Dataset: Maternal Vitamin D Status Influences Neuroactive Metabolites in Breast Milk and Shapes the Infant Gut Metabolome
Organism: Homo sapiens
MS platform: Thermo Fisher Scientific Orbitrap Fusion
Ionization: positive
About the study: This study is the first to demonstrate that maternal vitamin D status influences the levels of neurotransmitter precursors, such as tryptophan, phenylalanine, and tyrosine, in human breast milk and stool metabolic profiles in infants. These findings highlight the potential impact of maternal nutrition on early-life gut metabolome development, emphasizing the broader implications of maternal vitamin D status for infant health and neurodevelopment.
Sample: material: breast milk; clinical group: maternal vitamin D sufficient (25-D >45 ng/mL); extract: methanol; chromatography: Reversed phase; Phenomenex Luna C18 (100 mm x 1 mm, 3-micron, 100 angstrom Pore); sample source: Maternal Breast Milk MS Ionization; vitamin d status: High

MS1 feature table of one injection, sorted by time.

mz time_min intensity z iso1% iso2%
311.081 19.67 2.4e4 - - -
371.266 19.67 1.3e4 - - -
460.269 19.68 1.9e4 - - -
129.055 19.68 1.1e5 - - -
432.238 19.68 3.5e4 1 31 -
223.169 19.68 1.9e4 - - -
371.228 19.68 1.7e4 - - -
437.193 19.68 1.3e4 - - -
191.179 19.71 1.7e4 - - -
129.055 19.73 1.1e5 - - -
431.191 19.73 1.2e4 - - -
183.138 19.74 1.9e4 - - -
371.301 19.76 6.6e4 1 22 -
371.366 19.76 1.6e4 - - -
153.127 19.76 1.2e4 - - -
129.055 19.79 1.1e5 - - -
175.112 19.79 2.1e4 - - -
392.136 19.79 1.4e4 - - -
178.123 19.79 1.3e4 - - -
295.190 19.79 5.4e4 - - -
299.081 19.79 2.1e4 - - -
394.107 19.79 1.7e4 - - -
183.080 19.80 3.0e4 1 19 -
217.085 19.80 1.9e4 - - -
129.055 19.83 1.1e5 - - -
372.304 19.83 1.5e4 - - -
371.329 19.85 6.6e4 - - -
306.264 19.85 2.2e4 - - -
371.227 19.85 1.7e4 - - -
371.301 19.88 8.3e4 - - -
288.253 19.89 1.6e4 - - -
129.055 19.91 1.1e5 - - -
371.335 19.92 2.5e4 - - -
197.154 19.92 2.2e4 - - -
102.034 19.94 2.5e4 - - -
371.301 19.95 6.9e4 - - -
277.216 19.95 2.9e4 - - -
330.264 19.95 1.6e4 - - -
371.340 19.96 2.1e4 - - -
335.220 19.96 1.5e4 - - -
295.227 19.97 9.3e4 1 21 -
372.304 19.98 1.5e4 - - -
311.081 19.98 1.3e4 - - -
371.344 19.98 1.3e4 - - -
250.119 19.99 3.2e4 - - -
195.138 20.00 2.9e4 - - -
213.149 20.02 1.5e4 - - -
129.055 20.05 1.1e5 - - -
147.065 20.05 8.9e4 - - -
251.164 20.07 4.7e4 - - -
391.108 20.07 1.7e4 - - -
129.055 20.12 1.1e5 - - -
415.211 20.12 2.2e4 1 35 -
371.343 20.14 1.4e4 - - -
129.055 20.15 1.1e5 - - -
371.292 20.15 1.6e4 - - -
371.344 20.15 1.2e4 - - -
200.972 20.17 4.6e4 - - -
371.366 20.17 1.3e4 - - -
369.319 20.17 1.2e4 - - -
188.958 20.18 3.7e4 - - -
313.097 20.18 1.3e4 - - -
371.301 20.21 7.2e4 1 26 -
224.118 20.21 1.6e4 - - -
371.264 20.22 1.8e4 - - -
227.201 20.23 1.8e4 - - -
219.174 20.24 1.8e4 - - -
174.128 20.28 3.3e4 - - -
158.096 20.28 1.8e4 - - -
129.055 20.30 1.1e5 - - -
185.154 20.30 1.3e4 - - -
219.113 20.31 3.8e4 - - -
517.227 20.32 1.9e4 - - -
534.254 20.32 1.4e4 - - -
562.285 20.32 1.3e4 - - -
240.181 20.33 1.6e4 - - -
371.331 20.35 6.4e4 - - -
372.304 20.37 1.7e4 - - -
244.227 20.38 2.6e4 - - -
344.228 20.38 2.4e4 - - -
195.102 20.38 1.6e4 - - -
243.195 20.40 1.7e4 - - -
129.055 20.41 1.1e5 - - -
167.999 20.41 2.2e4 - - -
129.055 20.45 1.1e5 - - -
210.185 20.45 4.3e4 1 21 -
258.887 20.45 1.4e4 - - -
371.265 20.46 1.3e4 - - -
371.301 20.47 7.4e4 1 25 -
100.014 20.51 1.2e4 - - -
371.348 20.53 1.4e4 - - -
371.300 20.54 6.0e4 1 27 -
372.304 20.61 1.5e4 - - -
371.288 20.62 1.3e4 - - -
371.301 20.63 6.7e4 - - -
369.319 20.66 1.3e4 - - -
371.264 20.67 1.8e4 - - -
170.096 20.68 8.4e4 - - -
371.300 20.69 6.8e4 1 24 -
372.304 20.70 1.6e4 - - -
171.100 20.70 1.2e4 - - -
192.138 20.71 1.3e4 - - -
521.343 20.73 3.3e4 1 19 -
526.292 20.73 1.3e4 - - -
149.060 20.73 1.2e4 - - -
165.983 20.75 2.9e4 - - -
520.339 20.75 1.1e5 - - -
112.520 20.79 1.3e4 - - -
153.993 20.79 2.2e4 - - -
471.246 20.79 1.6e4 - - -
300.202 20.80 1.9e4 - - -
502.292 20.80 1.8e4 - - -
315.253 20.82 1.2e4 - - -
371.349 20.83 1.2e4 - - -
371.301 20.84 7.4e4 1 25 -
371.293 20.85 1.7e4 - - -
371.363 20.85 1.4e4 - - -
293.211 20.85 2.8e4 - - -
311.222 20.86 1.8e4 - - -
371.329 20.88 6.9e4 - - -
371.367 20.88 1.3e4 - - -
129.055 20.89 1.2e5 - - -
546.487 20.90 2.5e4 - - -
224.118 20.90 1.8e4 - - -
372.302 20.94 1.6e4 - - -
190.134 20.94 1.5e4 - - -
129.055 20.95 1.2e5 - - -
218.165 20.95 1.5e4 - - -
165.983 20.96 3.1e4 - - -
112.520 20.96 1.3e4 - - -
230.089 20.97 1.9e4 - - -
371.300 20.98 7.8e4 - - -
100.014 20.98 1.3e4 - - -
129.055 20.99 1.2e5 - - -
354.285 20.99 2.2e4 - - -
101.509 20.99 1.3e4 - - -
229.086 21.01 1.1e5 - - -
201.127 21.01 1.5e4 - - -
147.065 21.03 9.4e4 - - -
371.364 21.04 1.5e4 - - -
371.260 21.04 1.2e4 - - -
478.292 21.07 4.6e4 1 29 -
371.301 21.10 9.0e4 1 23 -
369.319 21.12 1.4e4 - - -
197.154 21.13 3.2e4 - - -
520.339 21.13 1.5e4 1 41 -
229.227 21.14 1.2e4 - - -
399.358 21.15 1.5e4 - - -
253.180 21.16 4.9e4 1 19 -
371.261 21.19 1.3e4 - - -
297.082 21.20 2.2e4 - - -
112.520 21.21 1.3e4 - - -
281.247 21.23 2.5e4 1 25 -
299.258 21.24 4.1e4 - - -
372.304 21.26 1.7e4 - - -
189.127 21.27 1.8e4 - - -
371.367 21.28 1.8e4 - - -
371.227 21.29 1.6e4 - - -
125.986 21.30 1.8e4 - - -
309.126 21.30 1.7e4 - - -
597.386 21.30 1.2e4 - - -
285.102 21.31 6.0e4 - - -
167.013 21.31 2.6e4 - - -
326.129 21.31 1.3e4 - - -
174.957 21.32 5.2e4 - - -
392.254 21.32 3.2e4 - - -
480.264 21.32 3.0e4 1 26 -
437.242 21.32 2.6e4 1 36 -
223.988 21.33 7.3e4 - - -
371.340 21.33 1.7e4 - - -
293.211 21.34 6.5e4 - - -
176.952 21.34 2.0e4 - - -
411.051 21.34 1.8e4 - - -
181.988 21.34 1.6e4 - - -
371.288 21.34 1.2e4 - - -
311.222 21.35 3.5e4 1 21 -
437.312 21.35 1.3e4 - - -
354.124 21.36 2.7e4 - - -
295.227 21.36 2.4e4 - - -
311.102 21.36 2.2e4 - - -
176.954 21.36 1.2e4 - - -
388.342 21.38 9.9e4 - - -
395.303 21.38 1.3e4 - - -
371.301 21.44 8.1e4 - - -
236.222 21.47 1.7e4 - - -
371.292 21.47 1.6e4 - - -
219.195 21.48 6.0e4 - - -
251.128 21.48 2.0e4 - - -
454.292 21.51 3.4e4 - - -
177.055 21.51 1.6e4 - - -
430.888 21.53 1.9e4 - - -
286.931 21.54 1.2e4 - - -
371.401 21.54 1.2e4 - - -
284.934 21.54 2.6e4 - - -
432.885 21.54 1.4e4 - - -
496.339 21.56 7.2e4 - - -
285.932 21.56 2.3e4 - - -
294.214 21.56 1.3e4 - - -
283.935 21.56 1.3e4 - - -
369.319 21.56 1.2e4 - - -
497.343 21.59 2.1e4 - - -
371.340 21.59 1.9e4 - - -
211.169 21.59 3.0e4 - - -
200.201 21.60 2.7e4 - - -
147.065 21.63 9.6e4 - - -
371.300 21.63 7.0e4 1 23 -
112.967 21.64 2.6e4 - - -
371.263 21.66 1.4e4 - - -
234.185 21.68 1.9e4 - - -
201.976 21.69 1.3e4 - - -
371.288 21.71 1.6e4 - - -
315.195 21.72 2.6e4 - - -
187.960 21.72 1.6e4 - - -
371.348 21.72 1.3e4 - - -
371.301 21.73 7.2e4 1 24 -
251.201 21.78 3.6e4 1 24 -
269.211 21.78 3.9e4 - - -
236.939 21.79 1.7e4 - - -
167.034 21.80 5.0e4 - - -
219.174 21.80 2.3e4 - - -
471.246 21.80 1.6e4 - - -
275.201 21.81 2.0e4 - - -
371.264 21.81 1.4e4 - - -
293.211 21.82 5.6e4 1 25 -
371.365 21.82 1.8e4 - - -
279.159 21.84 1.1e5 1 19 -
372.304 21.85 2.2e4 - - -
195.993 21.87 2.8e4 - - -
188.958 21.89 4.2e4 - - -
371.260 21.89 1.2e4 - - -
371.301 21.94 8.6e4 - - -
208.099 21.97 2.1e4 - - -
454.292 21.97 2.0e4 - - -
374.138 21.97 1.2e4 - - -
371.287 21.97 1.7e4 - - -
372.304 21.99 2.1e4 - - -
190.001 21.99 1.9e4 - - -
303.181 22.00 1.8e4 - - -
207.101 22.01 5.5e4 - - -
496.339 22.01 3.1e4 1 32 -
369.160 22.02 4.0e4 - - -
257.211 22.02 2.9e4 - - -
275.222 22.02 1.9e4 - - -
516.237 22.02 1.5e4 - - -
183.174 22.02 1.4e4 - - -
371.348 22.03 1.7e4 - - -
371.345 22.04 1.9e4 - - -
184.112 22.05 2.6e4 - - -
371.265 22.05 2.2e4 - - -
233.154 22.08 7.2e4 - - -
221.117 22.09 1.7e4 - - -
295.227 22.11 2.1e4 - - -
234.157 22.11 1.3e4 - - -
215.143 22.12 1.5e4 - - -
277.180 22.13 1.4e4 - - -
112.520 22.15 1.3e4 - - -
371.340 22.17 2.4e4 - - -
327.078 22.18 3.3e4 - - -
481.311 22.18 1.8e4 - - -
371.301 22.18 8.5e4 1 25 -
404.955 22.19 1.3e4 - - -
480.308 22.20 6.8e4 - - -
402.955 22.21 1.6e4 - - -
287.201 22.21 1.5e4 - - -
321.242 22.21 1.3e4 - - -
371.368 22.22 1.8e4 - - -
543.983 22.22 1.8e4 - - -
371.344 22.22 1.5e4 - - -
219.174 22.27 1.9e4 - - -
371.266 22.27 1.6e4 - - -
371.301 22.27 7.3e4 - - -
522.355 22.27 1.4e4 - - -
371.301 22.33 9.8e4 - - -
212.053 22.33 5.2e4 - - -
195.088 22.35 8.6e4 - - -
371.260 22.35 1.3e4 - - -
371.288 22.36 1.3e4 - - -
147.065 22.37 1.1e5 - - -
265.216 22.37 2.0e4 - - -
237.185 22.38 1.3e4 - - -
207.101 22.39 2.0e4 - - -
371.400 22.39 1.3e4 - - -
289.154 22.40 3.3e4 - - -
312.230 22.40 1.7e4 - - -
371.227 22.40 1.6e4 - - -
211.109 22.41 1.4e4 - - -
374.138 22.42 1.4e4 - - -
371.263 22.43 1.7e4 - - -
371.301 22.44 8.7e4 1 25 -
371.402 22.50 1.6e4 - - -
371.287 22.51 1.5e4 1 31 -
371.345 22.51 1.5e4 - - -
371.226 22.52 1.2e4 - - -
279.232 22.53 2.1e4 1 28 -
371.341 22.55 1.9e4 - - -
371.370 22.55 1.4e4 - - -
100.014 22.55 1.2e4 - - -
112.520 22.55 1.2e4 - - -
204.138 22.58 2.0e4 - - -
246.161 22.59 1.4e4 2 37 -
255.243 22.62 1.6e4 - - -
369.319 22.62 1.4e4 - - -
480.308 22.64 2.4e4 1 24 -
311.222 22.65 1.2e4 - - -
209.154 22.66 2.0e4 - - -
371.261 22.66 1.9e4 - - -
371.279 22.67 1.2e4 - - -
293.211 22.68 1.8e4 - - -
236.173 22.69 5.4e4 - - -
438.297 22.69 1.9e4 - - -
371.301 22.70 8.3e4 1 24 -
255.650 22.71 1.3e4 - - -
365.136 22.75 1.6e4 1 34 -
343.154 22.75 1.4e4 - - -
249.185 22.76 6.3e4 1 17 -
271.227 22.76 4.5e4 - - -
371.364 22.78 2.0e4 - - -
257.190 22.83 1.4e4 - - -
371.301 22.85 8.3e4 - - -
371.263 22.86 1.9e4 - - -
371.368 22.88 1.9e4 - - -
335.279 22.88 1.4e4 - - -
371.352 22.88 1.3e4 - - -
371.231 22.88 1.2e4 - - -
371.301 22.89 8.6e4 1 24 -
308.279 22.89 2.2e4 - - -
291.253 22.90 3.0e4 - - -
371.401 22.90 1.2e4 - - -
313.235 22.91 3.4e4 1 19 -
165.983 22.91 2.9e4 - - -
294.206 22.91 2.1e4 1 25 -
221.117 22.92 2.2e4 - - -
371.227 22.92 1.6e4 - - -
247.227 22.92 1.6e4 - - -
255.232 22.94 3.4e4 1 19 -
369.319 22.94 1.4e4 - - -
203.143 22.97 2.1e4 - - -
195.138 22.98 1.7e4 - - -
371.344 23.02 1.7e4 - - -
371.363 23.03 1.7e4 - - -
179.143 23.04 1.4e4 - - -
371.301 23.06 8.7e4 - - -
620.436 23.06 1.3e4 - - -
277.216 23.08 9.9e4 1 21 -
317.209 23.08 3.4e4 1 22 -
355.224 23.08 1.8e4 - - -
371.367 23.08 1.7e4 - - -
576.410 23.08 1.4e4 - - -
111.522 23.10 3.2e4 - - -
371.352 23.10 1.5e4 - - -
130.058 23.12 1.2e4 - - -
371.301 23.16 8.4e4 - - -
371.402 23.19 1.4e4 - - -
532.384 23.19 1.6e4 - - -
371.267 23.20 1.8e4 - - -
372.304 23.21 2.2e4 - - -
371.354 23.23 1.3e4 - - -
371.363 23.25 1.3e4 - - -
113.017 23.28 2.5e4 - - -
405.261 23.31 2.1e4 - - -
372.304 23.32 1.8e4 - - -
147.065 23.34 1.1e5 - - -
356.280 23.34 2.4e4 1 23 -
319.227 23.34 1.5e4 - - -
464.313 23.35 2.6e4 - - -
361.235 23.35 2.0e4 - - -
227.128 23.35 1.9e4 - - -
400.305 23.35 1.5e4 - - -
383.279 23.35 1.5e4 - - -
272.258 23.35 1.4e4 - - -
312.253 23.35 1.3e4 - - -
317.209 23.35 4.0e4 - - -
371.368 23.35 2.1e4 - - -
124.087 23.37 9.9e4 - - -
183.102 23.37 3.0e4 - - -
371.229 23.37 1.4e4 - - -
286.906 23.38 1.6e4 - - -
343.154 23.39 3.2e4 - - -
277.216 23.40 6.5e4 1 21 -
163.075 23.40 5.1e4 - - -
371.265 23.40 1.7e4 - - -
372.304 23.41 2.3e4 - - -
372.347 23.41 1.4e4 1 35 -
371.329 23.43 1.0e5 - - -
365.136 23.43 4.7e4 1 25 -
395.303 23.43 1.2e4 - - -
371.284 23.44 1.4e4 3 40 -
147.065 23.47 1.0e5 - - -
444.308 23.49 2.8e4 - - -
467.288 23.49 1.4e4 - - -
371.363 23.49 1.3e4 - - -
100.014 23.49 1.2e4 - - -
119.014 23.50 1.3e4 - - -
147.065 23.50 1.1e5 - - -
421.232 23.50 5.8e4 1 23 -
371.301 23.51 8.6e4 - - -
363.220 23.54 1.4e4 - - -
372.304 23.54 1.9e4 - - -
371.266 23.55 1.5e4 - - -
147.065 23.56 1.0e5 - - -
